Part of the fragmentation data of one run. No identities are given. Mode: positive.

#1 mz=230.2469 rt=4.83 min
109.078 10
167.068 7
169.081 7
170.956 8
196.138 8
230.250 100

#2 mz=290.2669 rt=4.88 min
84.082 5
89.078 4
100.083 4
121.101 4
175.064 9
212.989 5
217.894 3
233.168 5
242.248 48
243.238 4
244.732 3
247.128 5
257.130 8
261.115 4
272.261 5
288.168 3
288.206 3
290.268 100

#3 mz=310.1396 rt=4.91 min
93.067 10
95.085 11
98.984 9
127.114 10
157.106 9
167.141 9
175.095 9
181.116 16
189.115 8
192.086 8
195.108 12
215.174 8
232.089 11
262.138 8
291.223 9
295.210 10
308.128 17
310.144 100

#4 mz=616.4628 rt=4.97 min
117.090 37
175.132 46
212.916 10
233.176 12
243.939 11
245.938 15
247.934 16
267.940 16
269.937 7
291.217 15
295.236 7
349.259 13
475.986 10
540.010 14
599.437 23
613.422 7
614.299 8
616.468 100

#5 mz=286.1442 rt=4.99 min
86.096 8
107.072 4
112.075 4
135.043 15
143.051 23
147.080 5
161.064 8
171.043 14
173.057 5
174.939 5
194.030 6
195.016 4
201.056 100
202.060 6
209.073 5
237.156 5
240.239 6
251.912 6

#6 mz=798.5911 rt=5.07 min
309.256 25
310.260 10
319.247 4
337.253 9
355.264 39
356.267 11
371.257 7
373.273 53
374.278 16
391.285 100
392.288 29
393.294 4
406.293 9
408.312 42
409.315 15
411.251 15
413.267 72
414.269 9

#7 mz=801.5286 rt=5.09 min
309.257 3
355.261 5
372.262 4
373.270 5
391.283 11
392.286 6
408.310 8
411.250 100
412.255 28
413.265 48
414.269 11
799.515 6
801.529 7

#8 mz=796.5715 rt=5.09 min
309.258 7
325.253 16
326.255 6
353.246 7
355.264 10
371.258 51
372.261 14
373.273 10
389.269 34
390.273 13
391.284 19
392.290 8
406.294 45
407.298 16
408.310 9
411.250 100
412.254 24
413.264 17

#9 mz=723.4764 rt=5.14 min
134.082 4
146.095 6
213.170 4
271.206 6
330.258 5
333.221 6
335.220 100
336.204 8
336.227 10
337.234 19
391.267 7
391.302 5
411.250 54
412.256 10
427.216 14
445.223 8
463.235 5
614.356 4

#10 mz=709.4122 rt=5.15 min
188.108 4
232.131 4
269.157 6
271.204 5
325.257 5
338.077 4
356.271 4
358.437 5
372.261 8
373.271 4
389.261 5
390.265 4
411.249 100
412.252 20
413.266 12
445.243 4
460.239 5
470.292 4

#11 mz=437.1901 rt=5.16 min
108.056 8
109.097 11
123.084 8
151.155 8
199.097 10
272.991 9
297.213 9
304.152 10
374.137 11
391.152 35
392.173 9
409.149 21
414.161 12
419.326 9
430.135 24
432.128 9
432.172 14
437.194 100

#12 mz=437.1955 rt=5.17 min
95.088 9
135.123 7
147.078 7
178.032 7
180.079 8
185.044 9
204.110 10
271.153 6
277.005 9
317.143 6
369.230 7
391.144 15
393.143 7
405.150 7
409.155 11
414.162 12
423.167 8
437.194 100

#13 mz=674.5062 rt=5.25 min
101.056 6
117.092 23
131.065 14
141.060 6
155.071 8
165.129 6
175.130 18
233.182 10
291.223 7
335.209 8
343.142 6
357.144 14
359.227 8
363.159 8
407.299 10
481.765 6
657.476 29
674.508 100

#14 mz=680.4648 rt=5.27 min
117.091 3
143.083 5
259.168 3
263.153 4
271.112 3
298.110 4
332.190 4
335.167 16
353.167 3
371.229 5
405.166 4
423.165 4
502.209 4
506.265 3
527.829 5
676.523 4
677.513 3
680.462 100

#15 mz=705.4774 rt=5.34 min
133.102 5
135.118 4
175.148 5
201.161 8
203.171 4
207.137 5
215.179 5
216.180 4
235.167 4
243.207 5
247.166 4
339.271 5
355.265 8
356.270 5
357.278 100
358.281 25
375.285 11
376.293 4

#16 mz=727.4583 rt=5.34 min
105.071 5
135.123 4
155.072 5
192.097 4
292.167 4
335.158 8
335.219 41
339.258 3
357.280 10
358.279 18
359.272 6
413.265 25
415.224 8
415.281 100
416.288 27
433.289 16
434.296 7
725.335 7

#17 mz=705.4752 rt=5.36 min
149.134 5
161.132 4
195.136 4
215.181 4
263.198 4
313.212 3
319.240 4
337.251 13
338.250 5
339.265 4
355.261 33
356.264 8
357.214 3
357.279 100
358.283 18
373.273 34
374.275 4
375.290 8

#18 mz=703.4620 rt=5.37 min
135.114 8
159.116 7
175.148 8
215.181 7
227.141 6
229.161 7
247.173 7
319.246 7
337.253 48
338.254 15
339.267 8
355.265 95
356.268 12
357.276 100
358.283 9
373.277 73
374.277 15
375.294 10

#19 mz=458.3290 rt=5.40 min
106.076 4
122.095 6
129.073 4
131.087 5
135.078 4
137.131 4
141.067 4
148.119 5
161.130 8
205.117 6
218.191 4
362.921 7
395.307 4
399.675 4
426.151 5
440.316 8
441.318 8
458.325 100

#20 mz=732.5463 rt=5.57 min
117.092 30
131.057 8
133.088 17
175.134 16
191.095 10
193.120 7
233.173 19
251.183 9
254.137 7
297.184 14
305.162 9
405.164 10
465.341 10
541.396 9
716.514 8
727.383 10
730.539 10
732.551 100

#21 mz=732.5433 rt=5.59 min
97.101 10
115.076 13
117.077 9
117.098 20
129.073 17
145.099 10
155.071 11
167.084 12
175.138 17
177.107 13
233.176 14
297.215 12
349.260 11
357.209 15
437.184 15
523.385 9
730.528 10
732.549 100

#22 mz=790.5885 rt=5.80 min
75.043 16
89.060 29
117.091 34
131.072 36
175.112 16
175.130 51
188.146 17
191.085 17
271.194 17
283.173 18
290.257 19
303.239 19
455.323 18
671.331 17
693.479 33
694.482 21
773.569 30
790.581 100

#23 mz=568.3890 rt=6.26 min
85.102 26
89.060 74
121.063 25
133.084 100
165.089 30
177.111 65
221.135 21
227.199 46
247.205 41
291.231 31
407.204 24
496.802 34
499.283 21
559.879 76
560.377 51
562.356 72
565.299 24
568.392 48

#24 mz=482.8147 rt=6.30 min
89.062 46
121.065 24
133.087 100
175.096 14
177.109 30
188.101 22
226.119 16
227.202 35
247.205 14
291.234 19
311.198 24
331.220 14
411.231 40
474.301 16
474.811 17
480.274 20
480.367 20
481.267 14

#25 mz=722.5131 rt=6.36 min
89.061 26
121.096 6
131.069 5
133.085 35
175.097 8
177.115 8
211.132 6
247.205 19
291.230 24
343.261 7
583.354 7
665.356 8
705.481 13
706.475 7
719.396 7
719.491 12
720.469 5
722.509 100

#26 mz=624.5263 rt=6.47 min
323.256 100
324.259 19
540.006 3
622.029 55

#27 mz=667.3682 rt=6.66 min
87.044 6
89.060 7
133.086 8
247.130 7
321.239 6
325.279 8
367.263 6
427.281 10
487.292 8
547.325 9
548.322 7
605.371 10
607.337 19
608.355 13
664.478 8
665.378 16
665.420 11
667.365 100

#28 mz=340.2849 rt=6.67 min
79.055 5
85.108 8
95.087 6
123.074 5
142.157 5
154.120 7
172.136 7
245.019 8
263.235 17
280.265 13
297.977 5
298.275 30
321.227 6
322.285 7
327.726 6
338.248 5
338.330 9
340.286 100

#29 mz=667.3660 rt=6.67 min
89.061 13
133.090 11
177.115 7
296.202 6
325.268 12
343.220 6
427.280 8
487.299 15
488.312 8
545.319 6
547.324 9
607.348 21
608.365 6
609.347 7
664.481 8
665.393 14
665.482 6
667.365 100

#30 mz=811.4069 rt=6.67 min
89.058 5
147.118 5
173.133 7
187.144 6
213.163 4
227.179 7
511.299 9
571.281 5
571.328 7
631.341 4
691.365 14
749.402 6
751.389 14
752.384 6
753.401 5
808.537 7
809.437 13
811.411 100

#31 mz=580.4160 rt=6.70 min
85.103 22
87.043 33
89.058 97
102.067 28
121.060 27
133.087 71
163.149 28
177.113 73
259.247 41
461.282 50
521.314 100
522.315 24
571.904 47
572.413 32
574.876 30
575.386 22
577.364 27
580.410 52

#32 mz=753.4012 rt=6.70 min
133.085 22
147.078 10
165.095 11
177.116 10
228.178 10
453.292 19
454.300 9
513.316 18
573.326 16
573.355 11
633.367 11
634.362 10
693.390 31
695.393 9
750.446 10
751.419 16
751.519 53
753.404 100

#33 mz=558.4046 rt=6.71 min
89.061 100
117.092 23
133.086 49
177.111 40
221.137 12
257.225 13
259.242 18
298.167 18
333.184 13
379.286 19
428.275 12
458.785 31
549.900 34
550.382 23
550.896 13
552.361 24
552.873 17
553.375 15

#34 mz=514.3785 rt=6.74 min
85.102 20
89.059 100
111.115 15
117.090 19
133.087 86
166.090 36
177.112 28
188.104 43
276.156 18
279.207 17
320.759 20
406.249 15
415.268 16
417.241 28
505.867 49
506.367 34
508.339 58
508.848 38

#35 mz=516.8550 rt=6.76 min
83.084 13
85.100 13
89.060 66
117.094 11
133.085 100
177.111 20
199.129 17
210.117 11
271.263 14
289.164 14
415.261 13
417.245 14
505.868 17
506.364 13
506.865 19
508.341 26
508.853 13
516.849 26

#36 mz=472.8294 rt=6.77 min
89.059 100
133.085 76
144.077 19
166.091 13
177.111 37
178.113 10
188.105 21
199.126 11
210.116 14
221.138 10
254.142 20
362.220 14
370.740 14
373.214 29
373.714 12
461.841 15
464.316 55
464.820 16

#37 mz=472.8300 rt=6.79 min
85.102 19
89.060 88
133.085 100
144.076 18
166.087 35
177.111 77
210.118 23
221.136 20
232.127 32
265.164 17
301.217 18
307.112 20
323.231 16
362.225 48
373.223 34
373.716 26
464.316 50
464.814 20

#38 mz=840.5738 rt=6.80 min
89.060 2
133.084 2
177.111 2
255.230 2
479.319 2
539.339 3
599.352 2
659.377 2
719.393 2
779.419 3
780.429 1
819.613 1
836.620 8
837.466 2
837.622 2
838.466 2
838.571 2
840.575 100

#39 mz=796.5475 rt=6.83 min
89.061 3
133.087 3
247.208 2
792.598 7
793.479 2
793.594 2
794.526 2
796.547 100

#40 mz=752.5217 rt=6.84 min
89.059 2
133.086 2
255.229 2
633.370 2
693.397 2
694.377 2
748.569 3
749.470 4
749.573 3
750.491 2
752.523 100

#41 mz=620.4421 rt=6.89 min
245.936 7
246.921 8
247.931 4
269.937 4
287.948 5
289.942 4
329.956 4
331.954 8
393.969 7
413.976 4
415.973 4
455.989 5
475.995 6
477.987 6
540.006 16
558.015 4
617.388 3
620.443 100

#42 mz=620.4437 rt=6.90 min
243.941 4
245.936 7
246.921 4
247.933 4
267.939 4
285.953 3
287.947 5
289.942 3
331.956 6
351.961 3
393.972 4
413.978 6
455.988 5
475.995 5
477.990 7
540.005 15
558.014 6
620.442 100

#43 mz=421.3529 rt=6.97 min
85.100 22
89.061 62
95.089 11
113.134 17
133.085 61
177.109 26
183.217 16
227.226 12
239.150 61
255.203 13
255.233 98
271.276 19
305.242 10
316.286 15
333.305 10
405.332 16
419.260 14
421.358 100

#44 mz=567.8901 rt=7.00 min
89.060 100
133.084 96
177.113 33
197.231 22
285.280 32
308.737 19
315.296 18
352.253 24
377.218 22
458.784 24
461.272 23
461.773 18
553.432 29
557.405 40
559.877 20
565.405 30
565.919 38
567.891 78

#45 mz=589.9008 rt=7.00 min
89.061 64
90.064 27
115.077 29
133.086 100
166.087 33
177.113 47
265.158 36
291.232 27
303.130 25
533.297 27
578.906 31
579.417 50
579.923 24
581.389 79
581.893 54
587.431 45
587.927 43
589.903 94

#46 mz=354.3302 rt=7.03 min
76.026 11
77.009 10
93.070 32
95.015 11
125.067 12
133.085 11
144.100 15
191.904 10
217.119 14
237.138 16
243.209 13
290.273 9
299.217 14
313.293 10
314.293 18
331.302 100
331.737 17
349.309 20

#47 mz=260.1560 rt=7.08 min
81.007 8
117.064 19
146.058 19
147.068 27
175.061 100
176.067 30
177.066 8
188.076 31
189.071 16
214.158 11
215.178 8
258.146 8
258.284 9

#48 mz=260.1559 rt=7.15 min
134.066 11
175.031 9
175.063 100
176.064 13
186.057 7
187.971 10
188.070 16
195.109 5
218.204 11
229.921 5
242.129 8
249.917 5
258.185 10
258.239 7

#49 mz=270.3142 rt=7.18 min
86.095 5
125.063 11
164.929 7
186.053 6
204.120 8
211.100 4
224.146 5
270.317 100

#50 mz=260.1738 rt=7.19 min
146.064 12
148.070 6
174.057 4
175.063 100
176.067 18
188.067 39
189.076 8
199.114 5
215.119 8
231.034 5
258.145 9

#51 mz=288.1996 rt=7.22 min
147.065 6
165.114 4
166.096 8
174.055 4
175.063 11
188.071 4
189.079 12
202.092 4
231.899 5
244.998 6
286.184 6
286.307 23
288.197 100

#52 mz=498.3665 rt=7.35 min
89.061 37
133.084 27
134.088 8
177.113 21
221.137 15
283.175 17
283.262 100
284.268 18
479.395 76
480.402 21
481.408 12
492.331 8
492.836 10
495.324 9
495.567 14
496.315 13
496.399 8
496.432 20

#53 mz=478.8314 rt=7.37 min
85.103 8
89.060 27
124.082 12
133.087 12
134.090 11
155.098 8
166.096 24
177.110 15
210.112 6
211.119 6
221.142 8
232.120 7
239.224 6
283.263 100
284.265 31
470.816 7
476.342 7
477.324 6

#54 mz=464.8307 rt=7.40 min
80.054 32
89.060 100
133.084 68
144.071 19
161.114 18
166.090 28
177.112 61
188.105 36
210.117 33
232.127 33
337.241 21
340.206 27
351.201 53
351.708 40
437.241 25
456.319 83
456.822 47
464.833 27

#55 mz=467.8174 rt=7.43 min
89.061 10
120.080 6
125.127 8
135.093 6
166.093 11
178.114 7
227.199 6
254.143 6
351.193 19
351.703 19
386.145 6
429.365 6
456.323 11
456.833 6
457.316 13
457.812 6
465.328 6
467.812 100

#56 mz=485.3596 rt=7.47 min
89.056 8
99.080 11
102.067 13
171.098 7
206.145 11
228.205 9
235.170 16
250.143 9
257.268 7
264.038 8
284.813 8
344.320 6
376.125 6
476.373 6
478.334 7
483.322 6
483.355 16
485.366 100

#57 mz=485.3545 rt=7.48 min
81.065 40
99.079 49
157.088 39
215.166 33
263.857 65
283.261 37
325.173 28
328.966 37
414.418 44
417.743 51
431.322 56
437.246 33
483.353 100
483.556 30

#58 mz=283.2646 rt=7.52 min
81.070 9
85.103 9
95.088 8
129.874 7
138.157 9
147.068 6
203.878 10
247.241 8
259.872 5
265.253 5
283.266 100

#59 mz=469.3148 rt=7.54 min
97.104 6
117.056 5
169.997 5
205.044 5
267.139 6
269.132 6
351.189 4
361.747 7
363.995 4
376.358 5
398.333 4
423.101 4
438.215 5
449.379 6
466.381 6
467.252 5
467.311 8
469.315 100

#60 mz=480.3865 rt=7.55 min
89.055 8
127.151 7
147.099 7
177.114 9
247.879 11
278.960 8
283.261 100
284.186 6
284.266 10
285.267 8
299.296 10
322.215 6
332.792 9
463.340 10
480.386 15

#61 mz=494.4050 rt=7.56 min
283.264 100
284.266 32
477.385 5
478.379 4
494.404 4

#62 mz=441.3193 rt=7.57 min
87.044 12
95.085 5
107.965 7
123.113 5
191.080 6
203.178 6
231.135 6
251.113 4
358.771 4
384.317 4
427.357 4
437.675 3
438.515 5
441.316 100

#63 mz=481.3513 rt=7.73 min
86.094 8
97.098 11
121.103 12
149.097 11
222.090 11
265.156 8
299.161 9
310.966 9
318.706 11
346.746 8
356.967 9
390.289 8
399.809 10
428.377 9
464.388 9
464.426 9
479.332 12
481.345 100

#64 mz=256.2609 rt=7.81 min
83.085 5
85.102 7
117.089 8
139.151 7
186.054 12
188.070 5
200.075 11
237.002 7
239.159 9
240.146 5
256.263 100

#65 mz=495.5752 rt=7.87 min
87.042 13
117.069 12
135.077 17
148.125 12
176.151 12
177.111 13
184.075 17
193.124 14
193.163 14
197.194 11
211.014 12
271.318 11
283.217 14
284.178 15
311.303 14
478.236 15
493.543 16
495.572 100

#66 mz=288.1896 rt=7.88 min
112.875 14
171.070 18
174.056 13
175.063 100
176.064 15
187.059 17
188.074 13
189.078 18
195.165 11
200.112 13
257.085 23
286.079 17
286.184 53
286.312 22

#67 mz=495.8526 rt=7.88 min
89.058 86
90.065 39
106.856 47
133.091 38
141.827 38
155.084 39
177.112 100
190.120 43
300.821 35
311.306 85
312.007 44
312.317 35
347.241 43
411.102 37
421.311 49
477.388 38
493.893 39
495.853 85

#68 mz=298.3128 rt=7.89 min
81.079 10
84.084 12
181.100 7
197.098 7
213.845 7
249.811 8
254.910 4
255.882 9
256.261 63
257.270 11
267.007 9
298.310 100

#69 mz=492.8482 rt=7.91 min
83.025 9
89.061 21
99.081 7
121.100 8
123.112 8
133.087 20
139.113 7
185.889 8
209.078 10
233.228 8
284.809 7
298.276 10
311.295 100
312.293 12
363.164 7
475.021 13
475.296 7
478.369 7

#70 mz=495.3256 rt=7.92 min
85.104 5
89.060 3
116.082 3
133.083 7
177.107 6
199.127 3
230.159 3
254.144 4
265.164 4
267.262 3
301.235 5
311.256 4
311.293 38
312.291 14
327.175 3
484.342 3
484.839 3
495.322 100

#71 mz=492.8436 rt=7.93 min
89.058 9
115.075 8
131.069 7
151.150 7
177.092 11
221.139 7
244.132 7
252.013 10
293.019 6
297.277 8
301.220 7
310.173 10
311.297 100
312.299 11
355.263 6
437.226 8
475.367 10
490.371 8

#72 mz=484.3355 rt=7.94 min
90.977 10
123.123 11
124.119 10
144.081 13
179.117 11
183.208 13
186.126 13
214.159 10
221.144 12
227.204 10
243.150 18
311.295 100
313.305 12
387.263 13
421.209 12
433.241 15
457.289 10
481.553 18

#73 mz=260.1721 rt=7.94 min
146.058 4
147.065 6
161.003 3
167.079 5
175.063 100
186.052 3
188.071 19
189.071 9
190.086 3
258.150 6

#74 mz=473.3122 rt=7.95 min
81.068 10
89.058 8
123.116 9
133.083 32
146.092 9
162.911 13
177.114 16
199.127 11
221.137 11
300.256 8
311.295 59
312.291 14
313.315 8
367.290 10
409.296 8
470.369 9
471.333 27
473.318 100

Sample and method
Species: Homo sapiens
Mass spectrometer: maXis impact HD
Preparation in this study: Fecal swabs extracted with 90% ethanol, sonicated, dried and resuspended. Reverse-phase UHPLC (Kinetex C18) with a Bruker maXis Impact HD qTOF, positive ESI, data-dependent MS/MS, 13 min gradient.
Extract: 90% ethanol-water
Material: stool (fecal swab)
Method: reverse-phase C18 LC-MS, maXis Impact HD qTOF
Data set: American Gut Phase 1 - Metabolomics
MassIVE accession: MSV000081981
